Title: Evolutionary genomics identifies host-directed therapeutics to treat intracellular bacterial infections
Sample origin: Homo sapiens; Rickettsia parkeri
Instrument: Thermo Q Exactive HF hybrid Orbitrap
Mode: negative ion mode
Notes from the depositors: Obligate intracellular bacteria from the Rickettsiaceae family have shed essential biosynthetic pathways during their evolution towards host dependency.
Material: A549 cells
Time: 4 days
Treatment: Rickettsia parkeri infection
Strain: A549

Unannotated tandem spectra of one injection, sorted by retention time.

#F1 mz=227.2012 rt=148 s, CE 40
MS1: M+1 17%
75.2150:4 204.6972:4 227.2009:100

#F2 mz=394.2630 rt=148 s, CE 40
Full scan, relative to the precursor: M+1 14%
53.0699:18 61.9870:100 301.7731:29 301.8116:34 345.8311:16

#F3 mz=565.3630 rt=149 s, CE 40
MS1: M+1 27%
133.9101:29 283.2640:100 301.8022:99 432.4784:30 508.3423:96

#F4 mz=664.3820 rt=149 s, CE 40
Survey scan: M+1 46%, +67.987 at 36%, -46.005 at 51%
59.0126:100 103.0178:13 141.0161:81 156.9738:16 301.7742:14 309.8970:13 358.6570:14

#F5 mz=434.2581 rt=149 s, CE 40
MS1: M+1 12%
112.9701:18 121.9540:50 130.0640:19 283.2637:36 301.7942:26 434.2557:100

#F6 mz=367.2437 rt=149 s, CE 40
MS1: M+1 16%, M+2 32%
64.1596:73 147.5522:93 233.5169:89 245.6103:86 251.4692:83 301.8095:100

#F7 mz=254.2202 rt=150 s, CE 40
65.0655:7 110.7391:8 131.5745:8 138.1668:8 142.4111:9 182.4328:8 190.7198:8 254.2201:100

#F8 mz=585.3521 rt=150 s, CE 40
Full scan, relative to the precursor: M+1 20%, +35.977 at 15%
61.9871:100 131.8274:10 301.7912:27 511.3466:11

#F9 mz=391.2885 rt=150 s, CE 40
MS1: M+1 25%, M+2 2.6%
59.0126:100 301.7856:3

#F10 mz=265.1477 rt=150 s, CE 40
50.9382:4 57.0016:4 96.9588:100 168.1031:5 258.1463:4 265.1475:77

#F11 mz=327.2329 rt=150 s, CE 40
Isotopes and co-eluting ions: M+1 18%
149.9190:57 210.1437:54 221.8605:51 301.8002:100 327.2361:97

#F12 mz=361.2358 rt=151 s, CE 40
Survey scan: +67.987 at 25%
59.0127:12 163.8745:12 279.2331:100 301.7861:26 310.7472:11 361.2390:12

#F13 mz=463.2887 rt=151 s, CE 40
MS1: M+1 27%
59.0125:16 96.9587:100 139.8365:8 301.7969:11 341.0081:8 463.2887:74

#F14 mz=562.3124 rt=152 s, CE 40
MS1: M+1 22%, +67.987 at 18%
78.9579:21 139.8421:9 196.0374:12 283.2638:100 301.8062:9 480.3106:75

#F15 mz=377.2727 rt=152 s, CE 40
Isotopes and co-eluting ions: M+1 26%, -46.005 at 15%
56.8140:55 57.7688:58 61.1802:56 64.0582:54 92.6158:55 92.8139:57 94.6378:59 211.5900:61 234.9281:70 251.4221:56 274.5073:61 301.8033:100

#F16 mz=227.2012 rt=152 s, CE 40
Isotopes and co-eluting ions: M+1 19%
75.7704:4 81.9016:4 107.4476:5 219.9739:5 227.2013:100

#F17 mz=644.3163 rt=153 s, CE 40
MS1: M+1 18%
78.9579:28 143.1205:16 196.0379:19 283.2642:100 301.7727:31 480.3113:66 616.2355:15 627.6059:15

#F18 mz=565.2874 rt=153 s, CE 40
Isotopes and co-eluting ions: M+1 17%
61.9871:68 78.9580:18 166.1821:17 247.9034:15 283.2648:100 301.8043:21 396.6777:16 480.3092:49 565.2885:22

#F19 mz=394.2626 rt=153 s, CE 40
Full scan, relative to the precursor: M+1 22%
52.8983:12 59.0130:12 61.9870:100 128.1120:12 301.7769:25 301.8080:15

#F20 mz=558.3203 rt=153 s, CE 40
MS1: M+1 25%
78.9579:16 141.9071:10 217.8164:11 301.8029:65 333.2800:100

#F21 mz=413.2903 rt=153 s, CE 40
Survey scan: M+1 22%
59.0125:100 77.6288:16 82.6898:17 84.0459:18 116.2575:18 301.7966:23

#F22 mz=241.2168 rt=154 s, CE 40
58.9382:14 229.9972:12 241.2172:100

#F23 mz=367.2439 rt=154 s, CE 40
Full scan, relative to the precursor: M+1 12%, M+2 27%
87.9616:75 93.9846:79 171.0929:87 301.7979:100

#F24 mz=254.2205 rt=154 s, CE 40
52.9605:8 53.9990:8 80.9997:9 235.2530:9 254.2202:100

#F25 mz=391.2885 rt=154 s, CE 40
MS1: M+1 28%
59.0125:100

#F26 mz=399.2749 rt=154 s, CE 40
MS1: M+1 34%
52.6200:57 172.2098:45 301.7871:100

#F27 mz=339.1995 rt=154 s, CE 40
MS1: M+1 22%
183.0117:39 224.8494:12 301.7842:18 339.2000:100

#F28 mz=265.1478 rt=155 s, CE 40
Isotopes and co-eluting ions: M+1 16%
64.0384:4 96.9588:100 196.8629:4 265.1477:92

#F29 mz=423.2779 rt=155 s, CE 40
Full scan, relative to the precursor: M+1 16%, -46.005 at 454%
69.9053:9 69.9800:8 70.9658:8 79.9567:9 96.9590:73 157.0944:9 295.9785:9 301.8016:22 372.2054:10 423.2786:100

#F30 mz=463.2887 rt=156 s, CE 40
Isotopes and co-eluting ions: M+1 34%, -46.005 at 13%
59.0127:40 77.9880:16 96.9586:100 132.1508:17 264.2002:18 301.7958:36 353.8570:18 387.8386:16 463.2878:67

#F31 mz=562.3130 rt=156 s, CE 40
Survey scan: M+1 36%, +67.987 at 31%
61.9871:17 78.9580:26 104.9328:15 196.0381:16 208.2211:15 283.2642:100 301.7864:18 315.0788:14 366.9271:17 480.3098:67

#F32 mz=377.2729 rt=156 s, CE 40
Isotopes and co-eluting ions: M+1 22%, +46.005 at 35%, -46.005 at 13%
61.8581:59 63.5691:57 104.8960:59 116.4181:63 147.8238:61 164.3375:69 167.7880:62 301.7801:100

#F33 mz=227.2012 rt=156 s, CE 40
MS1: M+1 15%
58.9167:5 83.0243:6 128.0131:5 197.0174:6 224.0624:6 227.2012:100

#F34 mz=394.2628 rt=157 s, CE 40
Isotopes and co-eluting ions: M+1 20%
61.9870:100 168.8185:19 298.9181:17 301.7741:19 301.8075:28 335.0278:20 349.9137:18

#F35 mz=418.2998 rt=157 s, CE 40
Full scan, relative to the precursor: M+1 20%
79.9563:17 210.8319:9 250.2307:10 279.1945:8 301.7848:16 418.3007:100

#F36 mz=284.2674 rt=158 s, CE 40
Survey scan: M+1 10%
83.9795:5 93.9919:5 152.5161:5 153.3320:4 284.2673:100

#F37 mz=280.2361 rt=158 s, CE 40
63.3105:10 75.6811:9 105.4403:10 149.2811:9 280.2359:100

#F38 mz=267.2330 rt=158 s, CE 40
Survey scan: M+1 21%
124.9260:3 267.2328:100

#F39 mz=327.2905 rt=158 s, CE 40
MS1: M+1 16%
63.9995:7 239.0392:8 301.7812:11 327.2907:100

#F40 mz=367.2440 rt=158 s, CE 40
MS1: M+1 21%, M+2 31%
58.0266:38 59.0127:49 114.0959:34 202.9870:54 234.9170:39 270.1669:36 301.8053:100 311.1964:45
